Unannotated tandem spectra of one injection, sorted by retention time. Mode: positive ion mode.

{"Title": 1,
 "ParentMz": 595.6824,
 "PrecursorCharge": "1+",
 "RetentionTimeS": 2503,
 "mzs": [213.0884, 215.1088, 215.9913, 227.0869, 243.0999, 259.0470, 271.1338, 287.1266, 288.1125, 303.0975, 315.1999, 331.1312, 332.2293, 333.1166, 347.1390, 348.1796, 349.1717, 359.1805, 375.1809, 405.0231, 449.2242, 469.2277, 470.2415, 495.2315, 509.2168, 510.2349, 523.2827, 537.2910],
 "intensities": [5, 6, 3, 8, 20, 8, 22, 16, 3, 3, 10, 35, 5, 3, 8, 2, 6, 2, 20, 2, 2, 100, 20, 2, 77, 14, 3, 4]}

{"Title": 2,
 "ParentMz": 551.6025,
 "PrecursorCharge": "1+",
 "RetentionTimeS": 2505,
 "mzs": [213.0784, 215.0419, 227.0987, 243.0877, 244.1116, 259.0779, 271.1153, 287.1266, 288.0986, 303.1124, 304.1227, 331.1189, 332.2282, 333.2609, 425.1971, 426.1784, 465.2344, 466.2262, 479.2319, 480.3510],
 "intensities": [9, 12, 9, 11, 2, 6, 33, 53, 4, 7, 3, 16, 2, 2, 93, 18, 100, 25, 6, 4]}

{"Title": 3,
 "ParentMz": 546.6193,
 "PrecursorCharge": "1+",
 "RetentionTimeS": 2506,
 "mzs": [235.0419, 291.2092, 335.2611, 403.2148, 404.2100, 529.3843, 530.3909],
 "intensities": [2, 7, 12, 17, 5, 100, 26]}

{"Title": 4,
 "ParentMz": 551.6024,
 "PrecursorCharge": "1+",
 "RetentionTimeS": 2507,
 "mzs": [200.0913, 200.9644, 213.0723, 215.0418, 227.0761, 229.0670, 243.0242, 259.0300, 261.1489, 271.1808, 287.0958, 288.1721, 303.0931, 304.1832, 305.0857, 317.0745, 331.1131, 405.1392, 425.1942, 426.2083, 427.1571, 465.2290, 466.2165, 467.1802, 468.3050, 479.1960, 507.3989, 523.3687],
 "intensities": [4, 3, 8, 16, 9, 4, 14, 11, 3, 31, 85, 4, 20, 2, 3, 5, 15, 4, 100, 28, 4, 92, 36, 3, 3, 13, 5, 3]}

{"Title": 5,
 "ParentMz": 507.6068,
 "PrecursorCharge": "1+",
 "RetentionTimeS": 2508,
 "mzs": [214.1290, 243.0433, 244.0106, 259.0768, 287.1496, 288.1574, 381.1521, 382.1359, 421.2078, 422.1360, 435.2342],
 "intensities": [2, 28, 4, 9, 8, 2, 100, 28, 63, 8, 10]}

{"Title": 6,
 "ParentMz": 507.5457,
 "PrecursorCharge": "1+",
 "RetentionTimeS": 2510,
 "mzs": [213.9922, 214.9913, 227.1122, 243.0725, 244.0993, 245.0990, 259.0223, 287.1465, 288.1516, 381.1728, 382.1722, 421.1814, 422.2730, 435.2282],
 "intensities": [2, 7, 2, 32, 2, 3, 6, 3, 2, 100, 19, 52, 8, 2]}

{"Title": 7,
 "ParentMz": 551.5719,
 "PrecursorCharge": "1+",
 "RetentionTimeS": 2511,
 "mzs": [200.0778, 213.0245, 214.0550, 215.0238, 227.1161, 243.0378, 245.0325, 259.0615, 271.1235, 287.0820, 288.1558, 303.1045, 305.1484, 306.0546, 331.1548, 332.1860, 361.2009, 425.1872, 426.1949, 465.2315, 466.2520, 467.2421],
 "intensities": [2, 6, 3, 12, 3, 14, 3, 8, 15, 60, 4, 13, 3, 3, 15, 3, 2, 89, 18, 100, 25, 2]}

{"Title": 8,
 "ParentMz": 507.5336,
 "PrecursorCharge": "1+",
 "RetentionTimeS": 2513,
 "mzs": [215.0652, 227.0707, 243.0754, 259.1004, 287.1668, 381.1718, 382.1780, 421.1838, 422.1953, 435.2061],
 "intensities": [2, 3, 43, 6, 6, 100, 20, 35, 9, 3]}

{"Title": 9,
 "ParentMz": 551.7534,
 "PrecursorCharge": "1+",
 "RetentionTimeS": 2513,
 "mzs": [200.0725, 212.9985, 215.0186, 227.1140, 243.0636, 259.0718, 271.1048, 287.1249, 288.1256, 303.1343, 304.0874, 331.1228, 335.2120, 347.1184, 361.1176, 362.2421, 363.1695, 405.2404, 425.1917, 426.2263, 451.2451, 465.2148, 466.2189, 479.1980, 507.2424],
 "intensities": [4, 3, 16, 10, 8, 4, 27, 53, 4, 23, 3, 18, 3, 2, 2, 2, 3, 2, 100, 28, 3, 84, 21, 5, 2]}

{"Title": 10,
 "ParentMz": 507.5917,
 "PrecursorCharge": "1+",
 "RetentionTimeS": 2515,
 "mzs": [214.0215, 215.0328, 227.0726, 243.0895, 244.1156, 259.0726, 261.1259, 287.1209, 306.1937, 331.2110, 381.1257, 382.1480, 421.2024, 422.1858, 435.3140],
 "intensities": [4, 5, 6, 33, 4, 11, 2, 11, 4, 3, 100, 10, 54, 10, 4]}

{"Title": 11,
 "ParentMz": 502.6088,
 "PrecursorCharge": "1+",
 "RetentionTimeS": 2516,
 "mzs": [291.2080, 359.1803, 360.2081, 485.3521, 486.3354],
 "intensities": [10, 28, 2, 100, 20]}

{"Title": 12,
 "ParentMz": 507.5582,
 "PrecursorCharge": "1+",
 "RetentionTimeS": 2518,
 "mzs": [200.0558, 201.0196, 215.0276, 227.0809, 243.0613, 259.1023, 287.0627, 381.1634, 382.1982, 421.1844, 422.2064, 435.2637, 437.2912],
 "intensities": [4, 3, 2, 8, 39, 9, 6, 100, 11, 58, 10, 5, 2]}

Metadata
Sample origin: Salinispora
MS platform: amaZon X
Preparation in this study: Crude extracts of Salinispora cultures analysed by LC-MS/MS in positive mode on an amaZon X ion-trap instrument.
Sample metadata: method: positive mode, amaZon X ion trap; material: crude extract of culture
Project: Salinispora species from Brazil
